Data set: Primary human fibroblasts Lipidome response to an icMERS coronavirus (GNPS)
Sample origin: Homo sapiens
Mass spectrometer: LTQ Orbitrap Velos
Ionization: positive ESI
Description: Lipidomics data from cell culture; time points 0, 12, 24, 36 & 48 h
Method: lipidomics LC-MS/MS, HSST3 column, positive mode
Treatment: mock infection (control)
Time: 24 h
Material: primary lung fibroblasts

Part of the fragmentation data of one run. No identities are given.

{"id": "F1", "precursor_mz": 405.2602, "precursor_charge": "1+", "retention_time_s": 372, "peak_list": [[235.2528, 4], [237.2842, 3], [251.1709, 5], [297.2430, 4], [305.2691, 4], [317.2188, 4], [329.1865, 10], [331.2272, 5], [333.2930, 4], [341.2581, 5], [342.4036, 4], [345.3013, 12], [347.3448, 14], [349.2888, 5], [358.3502, 5], [359.2317, 13], [360.2039, 49], [361.3284, 3], [363.3422, 4], [369.3483, 11], [370.3278, 6], [373.1803, 29], [374.2355, 6], [375.3026, 4], [386.2753, 13], [387.3382, 86], [388.1965, 100], [389.1003, 5]]}

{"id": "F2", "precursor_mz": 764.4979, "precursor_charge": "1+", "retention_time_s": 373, "peak_list": [[199.0806, 24], [225.1084, 3], [243.1035, 4], [331.1750, 12], [375.1882, 4], [419.3824, 3], [463.3162, 2], [489.3489, 3], [507.4160, 4], [577.3688, 7], [579.6786, 4], [595.3686, 8], [621.5371, 3], [639.4667, 2], [665.4310, 10], [683.4498, 100], [746.5232, 3], [747.6149, 2]]}

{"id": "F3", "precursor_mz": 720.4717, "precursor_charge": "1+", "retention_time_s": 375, "peak_list": [[199.0989, 26], [225.1536, 2], [243.1490, 3], [331.2149, 11], [375.2314, 6], [463.2150, 5], [489.4474, 2], [507.4586, 2], [533.4828, 4], [551.3812, 9], [621.4658, 9], [638.0428, 2], [639.4746, 100], [688.3357, 2], [702.6968, 3], [703.4736, 3]]}

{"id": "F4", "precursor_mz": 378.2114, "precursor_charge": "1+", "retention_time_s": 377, "peak_list": [[96.9733, 3], [99.0836, 4], [110.9979, 4], [113.0491, 3], [115.0824, 3], [123.0984, 2], [140.1831, 3], [210.2196, 2], [239.2788, 9], [248.2171, 2], [266.2672, 4], [292.2178, 100], [292.9762, 4], [294.2748, 2], [304.1726, 4], [320.2644, 2], [332.2608, 3], [343.2198, 2], [346.2296, 3], [359.2923, 3], [360.2700, 83], [361.1835, 14]]}

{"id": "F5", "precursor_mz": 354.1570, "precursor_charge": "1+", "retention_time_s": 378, "peak_list": [[121.1153, 6], [123.1118, 4], [137.0930, 4], [164.1230, 8], [165.1310, 3], [179.1235, 4], [182.1862, 4], [222.1787, 12], [258.2292, 4], [270.1854, 5], [271.1776, 6], [278.2334, 7], [280.2938, 10], [293.3201, 4], [294.2837, 8], [295.2970, 7], [296.2465, 18], [298.2355, 5], [300.2665, 5], [302.3379, 4], [308.2834, 3], [318.2520, 16], [319.2564, 6], [320.3871, 3], [322.2527, 15], [335.2874, 8], [336.2485, 100], [337.2328, 26]]}

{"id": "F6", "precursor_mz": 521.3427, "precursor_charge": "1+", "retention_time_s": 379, "peak_list": [[123.0563, 17], [137.1410, 5], [157.0614, 9], [181.1048, 25], [215.0242, 75], [239.0872, 5], [255.1733, 6], [263.2444, 7], [295.2373, 13], [339.1855, 57], [377.3511, 5], [392.4198, 7], [408.4395, 5], [409.2860, 14], [411.2802, 9], [427.1823, 22], [444.4491, 13], [445.2944, 100], [447.3290, 6], [457.3832, 10], [461.1866, 14], [463.2202, 88], [480.9398, 5], [485.4626, 7], [489.3039, 67], [491.3959, 19], [503.4157, 41], [504.3750, 16]]}

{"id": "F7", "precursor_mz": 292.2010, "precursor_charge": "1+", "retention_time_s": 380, "peak_list": [[163.1594, 6], [164.2088, 7], [170.1373, 7], [204.2021, 5], [208.2268, 4], [209.1134, 55], [218.0392, 8], [221.0659, 7], [222.1040, 4], [232.2200, 10], [233.1114, 8], [234.1775, 5], [235.1471, 5], [236.1811, 7], [246.2113, 6], [248.2293, 7], [249.2592, 5], [250.2763, 6], [255.2950, 4], [256.1997, 8], [257.1785, 5], [259.1181, 4], [260.1563, 11], [264.2580, 6], [273.2389, 25], [274.2043, 100], [275.1944, 32], [277.3402, 4]]}

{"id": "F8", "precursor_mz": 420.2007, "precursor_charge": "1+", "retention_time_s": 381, "peak_list": [[99.0520, 12], [123.1325, 13], [157.1135, 6], [276.2687, 6], [283.2622, 7], [290.2010, 9], [292.2229, 31], [317.2932, 8], [318.1981, 24], [336.3080, 11], [343.2570, 6], [344.3282, 15], [357.2625, 6], [360.3401, 15], [361.3200, 7], [362.2933, 24], [369.2466, 13], [374.2250, 19], [375.2556, 32], [376.4106, 10], [384.4464, 12], [385.2488, 29], [388.3667, 13], [392.3831, 6], [401.3212, 13], [402.3087, 100], [403.2012, 91], [411.8926, 7]]}

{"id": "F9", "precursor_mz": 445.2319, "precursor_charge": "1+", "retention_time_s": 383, "peak_list": [[195.1205, 9], [197.0900, 7], [239.1798, 11], [253.1262, 9], [255.0798, 11], [279.3371, 5], [283.1169, 5], [295.1208, 59], [296.2487, 21], [313.1863, 10], [329.1345, 24], [341.0555, 5], [353.3484, 8], [371.3041, 16], [372.4295, 5], [376.3367, 12], [377.3646, 6], [385.3121, 10], [387.1501, 20], [399.3007, 8], [410.2344, 11], [413.1786, 17], [415.3070, 12], [426.3446, 17], [427.2886, 39], [428.3334, 11], [429.1068, 100], [436.8940, 7]]}

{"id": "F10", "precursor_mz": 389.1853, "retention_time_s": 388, "peak_list": [[97.0698, 4], [105.0805, 100], [106.0655, 58], [107.0781, 12], [119.0824, 7], [120.0033, 5], [127.0042, 15], [128.0082, 6], [128.9833, 5], [145.0388, 5], [234.1111, 6], [235.1394, 8], [247.0520, 5], [263.1130, 7], [264.1162, 7], [265.0761, 19], [266.1610, 6], [267.1394, 9], [271.1652, 7], [281.1330, 9], [282.1417, 28], [283.1299, 50], [329.2591, 7], [333.2139, 50], [357.2705, 6], [370.2885, 12], [371.2562, 36], [372.3148, 8]]}

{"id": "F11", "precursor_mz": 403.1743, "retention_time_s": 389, "peak_list": [[138.1373, 14], [153.0281, 8], [169.1008, 6], [233.1861, 4], [255.2197, 10], [265.1508, 10], [266.2043, 10], [267.1566, 13], [271.1715, 9], [283.0915, 23], [287.1413, 5], [325.2921, 6], [327.2809, 6], [329.1875, 16], [343.2142, 12], [344.2427, 5], [345.2245, 12], [347.2278, 9], [357.3112, 8], [358.2501, 6], [359.1639, 4], [367.3032, 10], [368.2812, 6], [371.2487, 19], [375.2356, 5], [384.2795, 24], [385.2213, 100], [386.1777, 53]]}

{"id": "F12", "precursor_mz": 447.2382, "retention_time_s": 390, "peak_list": [[105.0694, 13], [106.0734, 6], [106.8845, 4], [110.8767, 4], [121.0652, 5], [123.1164, 5], [126.9694, 3], [128.0182, 4], [137.8592, 3], [163.8885, 4], [181.0232, 100], [181.0812, 5], [217.1237, 8], [232.1203, 4], [233.1537, 5], [255.1557, 5], [265.1761, 5], [277.1753, 5], [289.1035, 96], [298.2068, 4], [311.0844, 7], [315.1581, 5], [360.2252, 5], [400.1938, 46], [402.2378, 48], [447.2350, 65]]}

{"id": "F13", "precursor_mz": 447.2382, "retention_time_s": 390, "peak_list": [[171.1938, 22], [180.9854, 14], [216.1127, 14], [255.2048, 10], [289.0995, 68], [309.2774, 22], [311.1339, 10], [315.1921, 14], [345.3142, 14], [360.3377, 12], [371.3895, 12], [373.3203, 13], [376.2553, 30], [387.2167, 62], [388.2395, 77], [389.2287, 37], [399.3007, 21], [400.2525, 26], [401.2012, 17], [402.3422, 51], [403.2822, 11], [411.3216, 12], [412.3141, 10], [415.1687, 44], [428.3382, 23], [429.3580, 93], [430.2536, 27], [431.1180, 100]]}

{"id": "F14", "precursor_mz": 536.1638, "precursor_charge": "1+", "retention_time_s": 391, "peak_list": [[147.0651, 5], [149.0444, 64], [163.0721, 4], [167.0549, 16], [195.0980, 4], [221.0836, 12], [223.0628, 8], [225.0422, 9], [233.1501, 5], [239.0941, 7], [277.1760, 5], [281.0501, 66], [299.0607, 100], [309.2025, 4], [326.9643, 10], [341.0166, 7], [344.9751, 34], [355.0692, 2], [359.0272, 13], [415.0351, 17]]}

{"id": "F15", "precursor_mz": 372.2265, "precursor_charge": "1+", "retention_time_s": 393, "peak_list": [[240.1566, 2], [270.1380, 4], [288.1494, 100], [289.1895, 11], [295.1873, 2], [298.1800, 2], [309.1794, 4], [312.2902, 4], [316.2450, 2], [326.2481, 4], [327.2076, 19], [336.2146, 3], [337.2252, 7], [340.1624, 3], [354.1945, 52], [355.1658, 80], [356.0744, 4], [372.2217, 22]]}

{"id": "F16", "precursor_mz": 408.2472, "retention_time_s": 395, "peak_list": [[292.1966, 100], [292.8528, 8], [308.2154, 12], [332.2645, 27], [360.2625, 14], [361.2683, 7], [390.2730, 7], [391.2790, 6]]}

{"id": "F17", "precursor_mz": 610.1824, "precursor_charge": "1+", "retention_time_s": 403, "peak_list": [[149.0445, 16], [167.0549, 4], [221.0838, 25], [225.0421, 2], [239.0942, 15], [266.9983, 4], [281.0503, 14], [285.0088, 27], [299.0609, 21], [344.9756, 4], [355.0690, 100], [373.0792, 2], [400.9833, 11], [415.0351, 9], [418.9941, 6], [489.0540, 2]]}

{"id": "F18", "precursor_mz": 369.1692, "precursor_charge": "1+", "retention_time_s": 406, "peak_list": [[103.1185, 3], [105.0656, 100], [111.0245, 2], [119.0932, 4], [121.1420, 2], [137.1400, 2], [183.0256, 3], [185.0934, 4], [197.1343, 6], [215.0850, 2], [225.2526, 2], [233.0805, 8], [237.1971, 4], [249.1058, 20], [263.1227, 7], [267.1566, 2], [277.2687, 2], [293.2330, 5], [295.2068, 5], [309.2319, 18], [311.2165, 6], [327.1358, 2], [333.2635, 2], [337.2599, 5], [350.3062, 3], [351.2542, 17], [352.2844, 4]]}

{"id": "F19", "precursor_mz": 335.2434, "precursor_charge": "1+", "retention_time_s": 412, "peak_list": [[123.0360, 10], [167.0901, 4], [181.0561, 4], [193.1529, 4], [197.0349, 3], [221.0994, 5], [223.1811, 4], [233.1198, 36], [235.1962, 5], [247.2189, 3], [250.1122, 16], [251.1086, 46], [252.1194, 4], [257.1706, 5], [259.1138, 4], [261.1069, 3], [265.2202, 8], [271.1845, 3], [275.2747, 10], [277.2008, 18], [289.1779, 8], [291.2026, 5], [293.2274, 9], [299.1962, 14], [303.1606, 10], [307.2398, 9], [317.2050, 100], [318.1856, 6]]}

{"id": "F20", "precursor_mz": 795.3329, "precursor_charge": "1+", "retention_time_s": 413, "peak_list": [[183.0963, 10], [341.1849, 11], [347.1016, 9], [363.2737, 11], [375.2025, 16], [409.2706, 52], [451.1869, 13], [453.3417, 14], [463.2920, 10], [519.3242, 9], [554.4641, 12], [595.5416, 11], [623.2529, 9], [665.5496, 20], [675.5255, 24], [683.3752, 9], [701.7250, 11], [719.6689, 12], [733.3716, 9], [735.5172, 16], [737.4473, 11], [749.3016, 11], [751.5576, 10], [759.5441, 18], [761.0352, 11], [763.4445, 47], [777.4841, 100], [778.5735, 26]]}

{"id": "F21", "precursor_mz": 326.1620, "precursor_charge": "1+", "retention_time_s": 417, "peak_list": [[123.1212, 2], [140.1150, 3], [154.1381, 4], [155.0892, 4], [156.1889, 3], [180.2312, 2], [207.1529, 16], [213.1399, 4], [221.0990, 3], [224.0751, 4], [228.0643, 7], [238.1823, 3], [243.0703, 38], [252.1928, 7], [253.1501, 2], [266.2581, 7], [267.2644, 4], [268.2194, 5], [270.2182, 4], [280.2345, 5], [281.2075, 16], [284.1635, 13], [290.3233, 3], [291.2234, 5], [294.1891, 9], [308.2149, 100], [309.1499, 40], [311.2321, 3]]}

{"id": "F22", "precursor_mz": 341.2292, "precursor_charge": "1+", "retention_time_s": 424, "peak_list": [[123.0184, 3], [137.0500, 2], [139.0719, 2], [169.0560, 3], [203.1430, 3], [235.1725, 3], [239.0928, 8], [240.0298, 6], [253.1853, 6], [257.0827, 2], [263.1142, 2], [264.2165, 2], [265.1895, 4], [277.1499, 12], [281.2216, 4], [295.1903, 7], [305.1837, 13], [309.1638, 100], [309.7766, 6], [311.0295, 2], [323.1912, 37], [323.9958, 4]]}

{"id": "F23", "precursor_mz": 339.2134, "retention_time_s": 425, "peak_list": [[263.1814, 100], [293.2015, 3], [303.2071, 3], [307.1474, 4], [309.1998, 10], [321.2335, 14]]}

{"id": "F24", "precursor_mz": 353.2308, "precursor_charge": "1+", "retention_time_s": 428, "peak_list": [[123.0215, 11], [137.0867, 6], [151.1586, 5], [180.9286, 6], [191.1889, 5], [193.0731, 6], [195.0887, 5], [219.1573, 5], [223.2287, 7], [231.1867, 4], [237.1653, 7], [251.0613, 66], [265.2459, 5], [269.1656, 13], [271.1581, 4], [275.2043, 4], [277.1272, 56], [278.0414, 4], [279.1948, 10], [293.2225, 22], [295.1734, 18], [307.1882, 10], [309.1745, 5], [317.2980, 16], [321.0939, 25], [323.2453, 9], [335.1929, 100], [336.1578, 9]]}

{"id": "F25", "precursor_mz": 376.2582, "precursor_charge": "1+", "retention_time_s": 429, "peak_list": [[209.1605, 8], [292.3023, 8], [293.2112, 100], [293.9819, 4], [302.2408, 41], [358.2880, 71]]}

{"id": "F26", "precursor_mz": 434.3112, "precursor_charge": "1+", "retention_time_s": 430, "peak_list": [[143.0610, 2], [263.1451, 2], [265.1386, 2], [292.2375, 17], [333.0325, 2], [353.8073, 3], [358.1187, 3], [362.2984, 2], [370.0218, 2], [375.4375, 4], [376.2655, 100], [377.2663, 3], [388.2633, 12], [389.2572, 55], [392.2679, 29], [399.2330, 4], [402.1914, 3], [406.3107, 3], [416.2593, 16], [417.2824, 12]]}

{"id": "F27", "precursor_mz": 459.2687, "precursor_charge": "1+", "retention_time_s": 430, "peak_list": [[140.9889, 10], [232.0793, 13], [233.2477, 16], [255.1267, 12], [266.9369, 18], [269.1831, 11], [287.1972, 20], [321.2333, 16], [327.2133, 11], [343.2483, 11], [359.7230, 10], [371.2892, 17], [373.2934, 29], [382.4065, 21], [383.3193, 10], [385.4685, 13], [387.3857, 25], [395.2632, 10], [399.2277, 26], [401.1601, 41], [403.2522, 28], [412.3635, 11], [423.3873, 26], [425.3528, 14], [427.3331, 74], [440.3053, 14], [441.4240, 100], [442.2496, 74]]}

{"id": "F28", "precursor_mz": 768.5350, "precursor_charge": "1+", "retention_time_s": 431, "peak_list": [[370.4507, 18], [376.4263, 20], [381.2234, 19], [392.4040, 16], [393.4422, 86], [397.3140, 19], [425.0102, 31], [425.9481, 16], [465.4409, 16], [466.7257, 16], [486.7826, 21], [513.4041, 17], [574.3967, 20], [627.7606, 40], [670.5651, 22], [695.3713, 14], [704.1879, 15], [704.9774, 16], [709.6926, 17], [710.5015, 17], [715.4799, 27], [716.7161, 16], [720.4565, 17], [733.5099, 80], [736.5338, 44], [744.7266, 18], [750.4166, 100], [751.3278, 93]]}

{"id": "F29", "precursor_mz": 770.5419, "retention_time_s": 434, "peak_list": [[171.0798, 29], [339.2520, 17], [395.3906, 100], [407.7296, 25], [520.3956, 20], [533.4260, 16], [585.7126, 18], [619.2446, 20], [649.2641, 17], [652.3318, 20], [665.0942, 21], [672.6005, 18], [706.2697, 16], [707.4741, 27], [710.6515, 35], [711.6505, 22], [712.4846, 21], [717.4388, 35], [721.2432, 16], [724.6853, 28], [732.1012, 17], [735.5294, 48], [738.5548, 34], [739.5968, 46], [750.4366, 17], [752.6198, 84], [753.6450, 72], [761.8015, 22]]}

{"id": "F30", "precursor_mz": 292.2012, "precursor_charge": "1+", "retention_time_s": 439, "peak_list": [[112.8830, 3], [150.1449, 4], [164.0935, 3], [168.1662, 2], [169.1910, 3], [170.0948, 8], [195.0656, 3], [204.0999, 7], [209.1180, 100], [209.9219, 3], [218.1531, 22], [219.1213, 4], [220.2424, 2], [222.1910, 5], [228.1544, 4], [232.1985, 7], [234.1369, 4], [236.1967, 6], [245.2387, 3], [246.2363, 7], [249.1823, 2], [257.1791, 4], [260.2472, 5], [263.2578, 5], [264.2797, 16], [273.1837, 5], [274.1856, 100], [275.1900, 51]]}

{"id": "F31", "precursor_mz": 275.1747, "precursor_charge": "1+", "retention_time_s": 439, "peak_list": [[137.0133, 3], [148.9995, 9], [153.1356, 4], [177.0497, 3], [187.1459, 3], [189.0763, 3], [191.1194, 2], [200.1017, 3], [201.0967, 3], [205.0052, 3], [215.1021, 7], [217.1573, 12], [218.1691, 11], [219.0893, 100], [220.2188, 2], [229.1683, 8], [231.1905, 3], [233.1690, 10], [239.1166, 4], [243.1267, 5], [247.1245, 17], [257.1518, 44], [258.1173, 8]]}

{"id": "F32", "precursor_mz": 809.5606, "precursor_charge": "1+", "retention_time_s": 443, "peak_list": [[199.1296, 9], [376.3845, 24], [378.3867, 10], [384.2376, 8], [413.2126, 7], [416.0607, 14], [416.6915, 6], [432.3040, 8], [433.2582, 8], [434.2937, 100], [623.7100, 6], [624.7602, 16], [633.4824, 8], [645.6068, 6], [649.1116, 11], [679.5227, 7], [721.3442, 6], [735.5564, 11], [737.6315, 9], [746.9690, 6], [749.6155, 6], [762.2513, 5], [773.4534, 8], [774.7749, 11], [783.1722, 6], [791.7542, 21], [792.6344, 12], [801.2161, 8]]}

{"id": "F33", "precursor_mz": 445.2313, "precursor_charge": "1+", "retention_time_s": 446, "peak_list": [[175.1804, 3], [185.1089, 2], [194.1128, 4], [215.2073, 2], [239.1862, 10], [272.3163, 3], [287.2934, 4], [311.2779, 3], [329.1991, 5], [341.1360, 6], [352.3365, 4], [353.3552, 2], [371.2454, 4], [376.4263, 5], [377.3324, 11], [387.3515, 11], [389.3956, 3], [390.1240, 3], [395.2845, 3], [398.3152, 5], [399.4059, 2], [401.3846, 4], [409.3765, 3], [413.1941, 7], [426.5154, 8], [427.3348, 28], [429.1302, 100], [429.9056, 8]]}

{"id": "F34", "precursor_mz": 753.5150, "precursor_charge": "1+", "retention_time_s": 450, "peak_list": [[376.3099, 62], [377.3032, 100], [378.2937, 60]]}

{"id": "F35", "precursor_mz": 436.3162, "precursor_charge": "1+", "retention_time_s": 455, "peak_list": [[102.0914, 3], [182.8700, 3], [207.0405, 3], [376.2585, 16], [377.2619, 100], [378.2631, 6], [392.1770, 3], [410.7728, 3]]}

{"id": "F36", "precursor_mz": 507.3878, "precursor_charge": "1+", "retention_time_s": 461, "peak_list": [[130.1095, 3], [132.0384, 100], [376.2377, 25], [377.3145, 4], [378.2822, 3], [395.3310, 5], [402.3153, 3], [420.4030, 4], [447.1825, 9], [449.2203, 5], [456.3688, 3], [461.1396, 2], [475.2500, 6], [489.2859, 19], [490.2853, 7]]}

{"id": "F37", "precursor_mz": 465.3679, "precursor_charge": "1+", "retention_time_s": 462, "peak_list": [[235.1567, 3], [237.1225, 2], [251.2486, 4], [277.0638, 3], [289.2346, 2], [293.2424, 4], [335.3957, 7], [347.2053, 3], [352.4345, 6], [353.2238, 5], [365.3698, 4], [376.3120, 47], [377.3231, 88], [378.3104, 100], [380.9234, 4], [389.2954, 3], [391.2806, 8], [402.3004, 3], [403.3484, 6], [405.2668, 11], [406.4021, 3], [407.4047, 7], [408.3990, 3], [420.3798, 2], [429.2774, 6], [433.1408, 6], [446.4042, 5], [447.3181, 17]]}

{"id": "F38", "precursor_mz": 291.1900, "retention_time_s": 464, "peak_list": [[125.0753, 6], [149.0047, 19], [163.1189, 9], [169.0250, 17], [177.1371, 6], [178.9607, 7], [189.1458, 12], [203.1721, 8], [205.0579, 6], [209.0718, 56], [214.9908, 6], [217.0730, 9], [218.2050, 6], [219.1256, 5], [221.1563, 8], [231.1020, 13], [233.1598, 15], [235.1309, 9], [245.1367, 21], [247.1881, 5], [249.1079, 14], [255.1371, 19], [259.1910, 7], [262.2017, 5], [263.0998, 16], [272.2702, 6], [273.1509, 100], [274.1313, 46]]}

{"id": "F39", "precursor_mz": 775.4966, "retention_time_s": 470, "peak_list": [[398.3098, 53], [399.3000, 100], [400.2812, 56], [400.8994, 3], [758.5579, 7]]}

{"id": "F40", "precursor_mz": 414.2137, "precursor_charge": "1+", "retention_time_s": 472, "peak_list": [[165.1712, 4], [183.1098, 6], [227.2037, 5], [270.2780, 6], [271.2445, 5], [298.2440, 7], [309.3664, 5], [313.2537, 6], [316.3644, 4], [325.2924, 4], [330.3386, 5], [340.2500, 4], [344.1792, 5], [351.1773, 16], [353.3451, 4], [354.3476, 13], [356.2913, 6], [363.3940, 5], [368.3205, 7], [369.2853, 13], [377.2691, 5], [378.3044, 8], [379.3076, 28], [382.3327, 9], [386.3058, 6], [395.3935, 14], [396.3283, 56], [397.3273, 100]]}

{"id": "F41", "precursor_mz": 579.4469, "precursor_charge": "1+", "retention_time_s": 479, "peak_list": [[143.0587, 4], [144.0793, 100], [203.2256, 20], [204.1207, 65], [309.2179, 13], [485.3969, 2], [503.3989, 2], [519.3625, 88], [521.3863, 4], [547.3122, 28], [548.3207, 2], [561.4189, 8], [562.3765, 6], [568.0078, 4]]}

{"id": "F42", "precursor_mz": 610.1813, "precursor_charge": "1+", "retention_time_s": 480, "peak_list": [[149.0444, 16], [167.0547, 4], [221.0836, 27], [225.0423, 3], [239.0941, 16], [266.9980, 4], [281.0501, 14], [285.0087, 27], [299.0607, 22], [344.9752, 5], [355.0689, 100], [400.9834, 12], [415.0355, 10], [418.9939, 7], [489.0537, 3]]}

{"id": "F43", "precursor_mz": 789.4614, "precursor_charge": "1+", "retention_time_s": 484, "peak_list": [[414.2137, 100], [603.8149, 5], [604.5891, 50], [771.2617, 7], [772.4351, 22]]}

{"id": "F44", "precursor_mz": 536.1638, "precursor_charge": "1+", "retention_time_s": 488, "peak_list": [[147.0652, 4], [149.0444, 57], [167.0550, 13], [221.0838, 11], [223.0629, 10], [225.0422, 4], [239.0941, 6], [281.0503, 66], [299.0609, 100], [326.9642, 7], [341.0166, 9], [344.9753, 23], [355.0691, 3], [359.0273, 16], [415.0353, 40]]}

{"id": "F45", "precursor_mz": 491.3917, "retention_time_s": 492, "peak_list": [[114.9935, 2], [116.0907, 100], [171.0856, 8], [292.3004, 3], [376.3073, 99], [377.2382, 4], [379.4098, 7], [388.3196, 2], [389.3939, 3], [427.2524, 2], [431.2412, 11], [433.3188, 14], [445.3535, 4], [447.2156, 2], [455.2809, 6], [456.4376, 3], [459.2936, 5], [461.0868, 2], [473.3586, 32], [474.3692, 11], [479.7931, 2], [483.0279, 12]]}

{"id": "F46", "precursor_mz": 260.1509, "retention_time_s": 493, "peak_list": [[97.0353, 2], [110.1015, 2], [136.9924, 3], [149.0184, 5], [151.1655, 3], [173.1375, 4], [175.0422, 7], [185.1158, 2], [189.0927, 4], [199.1268, 2], [201.1258, 12], [203.0585, 45], [204.0449, 15], [213.1269, 2], [215.1470, 9], [216.1291, 3], [217.0689, 100], [218.0258, 66], [218.9339, 3], [227.2135, 2], [231.2600, 11], [232.2734, 4], [241.2170, 28], [242.1474, 13], [243.1247, 11], [245.2243, 18]]}

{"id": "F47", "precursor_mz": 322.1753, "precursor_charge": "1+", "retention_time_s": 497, "peak_list": [[210.1685, 5], [220.0922, 7], [221.2386, 5], [222.2749, 4], [236.2016, 4], [237.2934, 6], [238.2892, 26], [239.1609, 6], [248.1570, 15], [259.3043, 4], [260.2534, 4], [261.3221, 6], [262.3052, 6], [263.3272, 7], [264.2607, 8], [265.2448, 7], [266.1837, 22], [276.2414, 8], [277.2485, 4], [280.3175, 5], [285.3015, 6], [286.2082, 6], [290.3079, 32], [291.3410, 13], [294.3548, 6], [303.2682, 39], [304.2560, 100], [305.3298, 15]]}

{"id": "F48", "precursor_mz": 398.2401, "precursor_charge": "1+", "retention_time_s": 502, "peak_list": [[266.1099, 3], [296.2369, 2], [324.2785, 3], [325.1340, 2], [326.2212, 5], [335.2329, 4], [338.3099, 6], [339.2647, 4], [340.2935, 5], [351.3582, 3], [353.2109, 4], [356.2476, 2], [357.1574, 2], [362.3531, 3], [363.2469, 6], [365.2380, 3], [366.2911, 9], [379.2870, 7], [380.2475, 100], [381.2102, 31], [389.6524, 3]]}

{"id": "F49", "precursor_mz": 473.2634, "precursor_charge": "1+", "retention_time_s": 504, "peak_list": [[102.1166, 49], [103.1143, 16], [123.0417, 20], [184.1700, 19], [185.1317, 16], [221.0681, 14], [253.1340, 31], [265.1737, 21], [283.1834, 16], [302.2236, 12], [303.2026, 21], [334.2924, 12], [341.2068, 13], [371.2619, 20], [372.2592, 15], [387.2143, 11], [399.2859, 15], [413.2947, 27], [415.2878, 29], [417.3017, 17], [425.2317, 77], [426.3454, 30], [427.2808, 16], [438.2991, 12], [441.1436, 59], [454.3619, 26], [455.2972, 100], [456.3786, 45]]}

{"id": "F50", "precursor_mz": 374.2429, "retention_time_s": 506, "peak_list": [[160.1067, 4], [169.1951, 6], [202.9901, 3], [235.1884, 4], [288.2246, 8], [289.2522, 3], [290.2947, 18], [291.2886, 9], [297.2020, 7], [298.2404, 8], [299.1872, 6], [300.2337, 4], [310.2874, 6], [311.2943, 7], [314.3277, 7], [316.3861, 9], [317.3004, 23], [318.2881, 24], [329.3073, 4], [332.3471, 5], [338.1138, 7], [339.2764, 16], [342.3181, 7], [344.4060, 4], [355.3497, 38], [356.3311, 100], [357.2351, 66], [360.2971, 5]]}

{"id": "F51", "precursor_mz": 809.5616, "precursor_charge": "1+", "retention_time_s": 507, "peak_list": [[208.0109, 19], [416.3118, 18], [434.2997, 20], [453.4606, 14], [485.3250, 24], [527.4160, 14], [539.2906, 19], [562.2727, 16], [591.4356, 23], [603.3298, 24], [624.6169, 49], [665.3574, 15], [671.2614, 13], [679.2740, 25], [691.3142, 17], [720.1738, 20], [722.5951, 20], [749.5287, 16], [751.4650, 40], [765.4781, 22], [766.5635, 15], [773.7366, 16], [774.5677, 18], [775.8134, 13], [777.3712, 36], [791.3552, 100], [792.3589, 31], [795.0686, 14]]}
